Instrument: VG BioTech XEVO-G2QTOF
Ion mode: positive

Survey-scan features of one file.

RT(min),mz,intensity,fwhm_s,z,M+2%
3.20,169.978,4.6e2,2,-,-
3.20,171.993,4.1e2,2,-,-
3.20,158.006,4.9e2,0,-,-
3.21,199.990,3.9e2,5,-,-
3.21,89.508,3.6e2,1,-,-
3.23,158.003,5.2e2,3,-,-
3.23,440.151,3.3e2,1,-,-
3.23,156.965,3.3e2,1,-,-
3.24,422.143,5.0e2,1,-,-
3.24,422.139,3.3e2,1,-,-
3.24,96.962,4.7e2,6,-,-
3.25,145.929,3.7e2,0,-,-
3.25,159.965,3.7e2,1,-,-
3.26,113.964,5.7e2,2,-,-
3.26,154.992,3.1e2,2,-,-
3.26,89.508,4.5e2,2,-,-
3.26,279.090,3.3e2,1,-,-
3.28,199.988,4.4e2,1,-,-
3.29,182.986,6.9e2,3,-,-
3.29,207.061,7.1e2,2,-,-
3.29,89.506,5.0e2,1,-,-
3.29,279.094,4.0e2,1,-,-
3.30,154.991,4.6e2,3,-,-
3.30,207.064,6.5e2,1,-,-
3.31,169.978,5.9e2,7,-,-
3.31,171.994,4.4e2,4,-,-
3.31,199.989,4.3e2,1,-,-
3.34,158.004,4.8e2,7,-,-
3.34,159.962,3.9e2,3,-,-
3.34,171.995,4.1e2,1,-,-
3.34,245.162,3.1e2,2,-,-
3.35,199.990,5.0e2,2,-,-
3.36,177.057,3.2e2,0,-,-
3.36,171.149,3.1e2,2,-,-
3.36,130.009,3.2e2,2,-,-
3.36,425.086,3.2e2,0,-,-
3.36,224.068,7.4e2,2,-,-
3.36,171.992,4.2e2,1,-,-
3.36,386.121,4.0e2,2,-,-
3.36,416.283,3.3e2,1,-,-
3.36,98.513,3.2e2,2,-,-
3.37,156.967,3.4e2,1,-,-
3.37,113.964,5.7e2,5,-,-
3.37,432.183,4.1e2,1,-,-
3.37,371.228,4.6e2,2,-,-
3.38,158.003,5.7e2,3,-,-
3.39,456.150,3.1e2,1,-,-
3.39,470.164,3.3e2,3,-,-
3.40,130.066,7.0e2,2,-,-
3.40,456.152,5.2e2,2,-,-
3.40,262.109,6.6e2,3,-,-
3.41,199.991,3.5e2,1,-,-
3.41,156.966,3.5e2,1,-,-
3.41,294.100,3.6e2,1,-,-
3.41,171.151,3.1e2,1,-,-
3.41,432.262,4.5e2,1,-,-
3.41,225.152,3.4e2,1,-,-
3.41,113.962,3.7e2,1,-,-
3.41,175.150,3.3e2,1,-,-
3.42,443.091,3.5e2,2,-,-
3.42,147.045,6.3e2,2,-,-
3.42,179.071,7.6e2,1,1,-
3.42,189.128,4.9e2,2,-,-
3.42,458.043,3.1e2,1,-,-
3.42,450.199,5.2e2,2,-,-
3.42,193.125,3.4e2,1,-,-
3.42,409.188,3.4e2,1,-,-
3.42,123.117,4.5e2,1,-,-
3.43,89.507,5.9e2,1,-,-
3.43,225.149,4.2e2,1,-,-
3.43,154.991,4.0e2,7,-,-
3.43,443.100,3.7e2,0,-,-
3.43,156.966,5.0e2,1,-,-
3.43,199.989,3.8e2,3,-,-
3.44,159.967,4.0e2,1,-,-
3.44,308.109,4.7e2,1,-,-
3.44,171.151,4.7e2,1,-,-
3.44,179.069,5.5e2,0,-,-
3.45,469.153,4.0e2,0,-,-
3.45,469.155,3.3e2,1,-,-
3.46,89.508,4.5e2,1,-,-
3.46,158.003,5.4e2,1,-,-
3.46,308.114,4.2e2,1,-,-
3.46,156.969,4.6e2,1,-,-
3.47,432.188,3.7e2,2,1,-
3.48,224.066,3.2e2,1,-,-
3.48,203.140,3.5e2,1,-,-
3.49,130.009,3.2e2,2,-,-
3.49,154.992,3.4e2,1,-,-
3.49,159.963,4.1e2,1,-,-
3.50,182.065,5.8e2,2,-,-
3.51,154.989,4.0e2,1,-,-
3.51,159.963,4.0e2,1,-,-
3.51,90.507,3.2e2,1,-,-
3.51,113.966,4.6e2,1,-,-
3.52,96.962,5.6e2,1,-,-
3.52,112.021,4.0e2,1,-,-
3.52,169.978,5.8e2,4,1,-
3.53,89.504,3.7e2,1,-,-
3.53,433.265,3.9e2,1,-,-
3.53,227.151,3.7e2,2,-,-
3.53,171.996,3.8e2,1,-,-
3.54,149.097,7.0e2,2,-,-
3.54,161.133,6.7e2,1,-,-
3.54,163.112,6.4e2,2,1,-
3.54,189.128,6.2e2,2,-,-
3.54,425.155,3.6e2,1,-,-
3.54,154.992,4.1e2,2,-,-
3.54,161.136,4.7e2,1,-,-
3.54,425.161,4.0e2,2,-,-
3.54,147.117,3.1e2,1,-,-
3.54,135.117,3.8e2,2,-,-
3.54,199.990,3.3e2,5,-,-
3.55,409.188,4.8e2,1,-,-
3.55,415.255,3.3e2,3,-,-
3.55,225.149,3.5e2,1,-,-
3.55,156.966,3.2e2,3,-,-
3.55,409.183,3.1e2,0,-,-
3.57,238.072,6.8e2,2,-,-
3.57,182.982,3.9e2,1,-,-
3.57,89.504,3.7e2,2,-,-
3.57,186.081,3.1e2,1,-,-
3.58,96.961,3.7e2,1,-,-
3.58,381.109,3.6e2,1,-,-
3.58,111.985,3.2e2,2,-,-
3.58,398.111,3.3e2,1,-,-
3.59,269.055,3.8e2,1,-,-
3.59,532.996,3.2e2,1,-,-
3.60,219.067,3.6e2,1,-,-
3.60,399.127,6.0e2,1,-,-
3.61,251.092,4.2e2,1,-,-
3.62,89.508,5.3e2,2,-,-
3.62,184.986,3.3e2,4,-,-
3.63,171.148,4.2e2,1,-,-
3.63,133.102,3.3e2,3,-,-
3.63,199.989,3.6e2,5,-,-
3.64,159.965,4.3e2,5,-,-
3.64,173.134,3.4e2,3,-,-
3.64,156.966,4.6e2,1,-,-
3.65,334.225,4.8e2,2,-,-
3.67,191.035,4.4e2,3,-,-
3.67,193.051,6.4e2,4,-,-
3.67,171.149,3.1e2,2,-,-
3.68,304.136,6.1e2,1,-,-
3.68,179.033,4.4e2,1,-,-
3.69,111.519,3.1e2,1,-,-
3.69,218.105,5.4e2,1,-,-
3.69,345.147,3.7e2,1,-,-
3.70,104.035,4.8e2,1,-,-
3.70,156.966,3.5e2,2,-,-
3.70,96.962,4.5e2,2,-,-
3.71,200.091,4.2e2,1,-,-
3.71,173.104,3.7e2,2,-,-
3.71,171.148,3.3e2,1,-,-
3.72,199.986,4.4e2,2,-,-
3.72,154.988,4.4e2,1,-,-
3.73,169.978,5.8e2,4,-,-
3.73,154.991,4.7e2,6,-,-
3.74,326.058,3.2e2,1,-,-
3.74,111.985,3.5e2,1,-,-
3.74,184.989,3.4e2,1,-,-
3.74,207.065,3.5e2,3,-,-
3.75,159.967,3.1e2,2,-,-
3.75,376.044,3.2e2,1,-,-
3.76,89.507,5.1e2,1,-,-
3.76,340.161,6.7e2,2,-,-
3.76,361.091,4.6e2,2,-,-
3.76,109.030,4.4e2,2,-,-
3.76,377.051,3.7e2,1,-,-
3.77,417.071,4.1e2,3,-,-
3.77,184.984,3.2e2,1,-,-
3.77,110.522,3.1e2,1,-,-
3.77,158.001,4.6e2,2,-,-
3.77,251.091,4.5e2,2,-,-
3.78,154.988,3.4e2,1,-,-
3.78,158.004,5.4e2,1,-,-
3.78,345.120,3.4e2,1,-,-
3.78,137.989,4.1e2,0,-,-
3.78,199.987,3.8e2,3,-,-
3.78,182.986,6.0e2,3,-,-
3.79,171.151,3.6e2,1,-,-
3.80,158.002,6.2e2,0,-,-
3.80,111.986,3.3e2,1,-,-
3.80,113.962,5.3e2,1,-,-
3.81,184.985,5.3e2,0,-,-
3.81,171.992,4.6e2,1,-,-
3.81,89.506,4.9e2,2,-,-
3.82,169.978,7.4e2,7,-,-
3.82,159.964,3.8e2,3,-,-
3.82,235.181,3.6e2,1,-,-
3.83,158.004,4.5e2,1,-,-
3.83,130.009,3.2e2,1,-,-
3.83,156.966,3.6e2,1,-,-
3.84,113.964,6.5e2,2,-,-
3.84,207.140,3.5e2,2,-,-
3.85,219.103,3.9e2,1,-,-
3.85,184.985,3.5e2,3,-,-
3.86,184.987,3.8e2,3,-,-
3.86,130.009,3.6e2,1,-,-
3.86,98.514,3.2e2,3,-,-
3.87,199.986,4.6e2,1,-,-
3.87,171.994,6.4e2,5,-,-
3.89,96.962,4.0e2,3,-,-
3.89,89.508,4.4e2,1,-,-
3.90,199.989,5.0e2,4,-,-
3.90,171.992,4.9e2,1,-,-
3.90,139.987,3.4e2,1,-,-
3.91,137.989,3.7e2,1,-,-
3.91,207.137,3.1e2,2,-,-
3.93,154.990,4.7e2,2,-,-
3.94,89.505,5.4e2,4,-,-
3.94,169.979,4.8e2,2,-,-
3.94,98.513,3.1e2,1,-,-
3.95,96.963,4.5e2,1,-,-
3.95,171.148,3.6e2,2,-,-
3.95,96.961,4.4e2,2,-,-
3.96,199.988,4.7e2,3,-,-
3.96,184.986,4.5e2,3,-,-
3.97,89.507,4.8e2,2,-,-
3.97,154.990,4.3e2,1,-,-
3.97,145.932,3.2e2,1,-,-
3.97,182.081,6.5e2,1,-,-
3.97,156.969,3.4e2,1,-,-
3.97,159.960,3.5e2,1,-,-
3.98,156.966,3.4e2,2,-,-
3.98,279.097,3.3e2,1,-,-
3.99,98.513,3.3e2,1,-,-
3.99,89.507,6.3e2,2,-,-
3.99,207.139,6.2e2,1,-,-
4.00,111.985,3.4e2,3,-,-
4.01,503.191,4.0e2,1,-,-
4.02,159.962,3.4e2,1,-,-
4.02,147.045,4.3e2,2,-,-
4.02,184.985,5.0e2,1,-,-
4.02,358.142,3.9e2,2,-,-
4.02,311.132,3.8e2,1,-,-
4.03,171.146,3.6e2,1,-,-
4.03,154.992,6.5e2,1,-,-
4.03,116.075,3.8e2,1,-,-
4.04,182.082,3.8e2,2,-,-
4.05,184.984,3.8e2,1,-,-
4.05,159.966,3.6e2,3,-,-
4.05,171.152,3.7e2,1,-,-
4.06,199.989,5.1e2,2,-,-
4.07,90.507,3.9e2,1,-,-
4.07,110.522,3.4e2,1,-,-
4.08,169.978,6.5e2,6,-,-
4.08,206.081,3.2e2,2,-,-
4.08,182.988,4.8e2,2,-,-
4.08,148.047,3.7e2,1,-,-
4.08,98.513,3.4e2,4,-,-
4.08,184.986,3.1e2,4,-,-
4.09,116.072,7.4e2,6,-,-
4.09,137.988,3.2e2,3,-,-
4.09,195.150,3.9e2,1,-,-
4.11,96.962,3.6e2,2,-,-
4.11,160.077,6.7e2,3,-,-
4.11,229.975,3.1e2,2,-,-
4.12,90.506,3.1e2,1,-,-
4.13,169.975,4.9e2,1,-,-
4.14,355.112,3.7e2,1,-,-
4.14,111.986,3.1e2,1,-,-
4.15,337.107,3.6e2,1,-,-
4.16,191.145,3.2e2,1,-,-
4.16,89.509,3.5e2,3,-,-
4.16,159.965,4.1e2,4,-,-
4.17,177.055,6.9e2,3,1,24
4.17,326.116,3.1e2,2,-,-
4.19,171.994,7.4e2,2,-,-
4.19,207.138,3.9e2,3,-,-
4.19,156.967,4.4e2,3,-,-
4.19,171.150,3.2e2,3,-,-
4.20,111.985,3.9e2,3,-,-
4.21,182.983,5.2e2,1,-,-
4.21,90.508,3.5e2,1,-,-
4.21,158.003,5.7e2,3,-,-
4.21,336.086,5.6e2,1,-,-
4.21,356.126,4.2e2,1,1,-
4.22,177.056,6.8e2,2,-,-
4.22,209.154,4.4e2,2,-,-
4.22,343.119,4.0e2,1,-,-
4.23,356.122,4.9e2,2,-,-
4.23,337.108,3.2e2,2,-,-
4.23,201.053,3.2e2,1,-,-
4.23,392.037,3.9e2,1,-,-
4.24,98.513,3.8e2,1,-,-
4.24,351.014,3.4e2,1,-,-
4.24,110.522,3.1e2,2,-,-
4.24,231.975,6.2e2,1,-,-
4.24,1075.180,6.2e2,0,1,-
4.24,395.004,4.5e2,1,-,-
4.25,393.078,3.5e2,1,-,-
4.25,239.054,3.1e2,1,-,-
4.25,194.058,4.5e2,3,-,-
4.25,704.155,3.5e2,2,-,-
4.25,372.127,3.2e2,1,-,-
4.25,351.010,3.1e2,2,-,-
4.25,364.073,5.4e2,3,-,-
4.25,738.090,3.1e2,1,-,-
4.25,351.019,4.0e2,1,-,-
4.26,1416.261,5.0e2,0,1,-
4.26,681.168,4.9e2,0,-,-
4.26,412.008,4.3e2,2,-,-
4.26,119.050,7.0e2,1,1,-
4.26,633.108,6.3e2,2,1,-
4.26,987.216,4.9e2,1,-,-
4.26,503.123,4.8e2,2,-,-
4.26,700.147,4.4e2,1,2,-
4.26,698.195,4.3e2,2,-,-
4.26,913.351,4.3e2,1,-,-
4.26,341.056,4.1e2,0,-,-
4.26,1073.151,3.5e2,1,-,-
4.26,358.117,6.9e2,1,-,-
4.26,206.058,3.8e2,1,-,-
4.26,1415.223,6.2e2,2,1,-
4.26,369.098,4.4e2,3,1,-
4.26,317.104,3.7e2,2,-,-
4.26,737.100,5.4e2,1,-,-
4.26,734.077,4.8e2,2,-,-
4.26,193.048,4.6e2,0,-,-
4.26,527.107,4.2e2,1,-,-
4.26,546.138,3.9e2,1,-,-
4.26,330.115,3.5e2,0,-,-
4.27,326.062,7.0e2,4,-,-
4.27,514.111,4.7e2,1,-,-
4.27,210.078,3.6e2,1,-,-
4.27,324.079,3.5e2,1,-,-
4.27,342.088,7.2e2,1,-,-
4.27,358.113,6.9e2,1,-,-
4.27,1074.163,6.2e2,2,-,-
4.27,736.097,4.7e2,2,-,-
4.27,223.060,4.2e2,1,-,-
4.27,503.111,4.2e2,2,-,-
4.27,356.076,3.9e2,1,-,-
4.27,385.133,3.2e2,3,-,-
4.27,987.198,4.0e2,1,-,-
4.27,413.013,3.2e2,1,-,-
4.27,533.132,3.1e2,1,1,-
4.27,332.123,5.0e2,3,-,-
4.27,355.115,3.5e2,1,-,-
4.28,355.071,5.7e2,1,-,-
4.28,704.163,3.9e2,1,-,-
4.28,1077.171,3.5e2,1,1,-
4.28,698.184,3.1e2,1,-,-
4.28,183.971,3.2e2,1,-,-
4.28,737.088,4.8e2,1,-,-
4.28,373.078,4.6e2,2,-,-
4.28,1073.146,3.2e2,1,-,-
4.28,385.127,3.1e2,2,-,-
4.28,1074.161,4.7e2,1,-,-
4.28,355.068,4.7e2,2,-,-
4.28,351.016,4.1e2,1,-,-
4.29,514.110,5.9e2,1,-,-
4.29,195.066,3.5e2,1,-,-
4.29,330.109,3.4e2,2,-,-
4.29,514.104,5.5e2,2,-,-
4.29,207.035,6.0e2,1,-,-
4.29,154.991,4.3e2,2,-,-
4.29,384.116,5.4e2,2,-,-
4.30,275.052,6.8e2,1,-,-
4.30,325.106,3.3e2,1,-,-
4.30,469.180,4.1e2,1,-,-
4.30,342.083,3.7e2,1,-,-
4.31,207.138,3.9e2,3,-,-
4.31,350.007,5.4e2,1,-,-
4.31,327.070,4.5e2,1,-,-
4.31,734.082,4.4e2,2,-,-
4.31,469.189,3.4e2,1,-,-
4.31,518.146,3.3e2,1,-,-
4.32,737.097,4.1e2,2,-,-
4.32,355.065,5.0e2,2,-,-
4.32,171.151,4.3e2,1,-,-
4.32,184.986,3.7e2,1,-,-
4.32,364.072,4.3e2,3,-,-
4.32,171.993,4.0e2,1,-,-
4.32,297.063,3.3e2,4,-,-
4.32,226.081,5.5e2,3,-,-
4.32,326.062,5.5e2,1,-,-
4.32,231.976,4.7e2,3,-,-
4.32,394.000,3.5e2,2,-,-
4.32,359.119,4.9e2,1,-,-
4.33,734.089,4.2e2,1,-,-
4.33,703.146,3.7e2,2,1,-
4.33,680.159,3.4e2,3,-,-
4.33,89.508,5.0e2,2,-,-
4.33,206.061,4.0e2,1,-,-
4.33,649.130,6.7e2,3,-,-
4.33,209.046,6.1e2,2,-,-
4.33,342.084,5.0e2,1,-,-
4.34,391.062,4.4e2,1,-,-
4.34,183.974,3.6e2,1,-,-
4.34,224.068,3.2e2,2,-,-
4.34,734.080,5.7e2,1,-,-
4.34,327.072,3.2e2,1,-,-
4.34,158.005,3.5e2,1,-,-
4.34,365.177,4.2e2,1,-,-
4.34,183.970,4.0e2,2,-,-
4.34,380.045,3.4e2,1,-,-
4.34,191.035,3.3e2,3,-,-
4.34,326.059,5.7e2,1,-,-
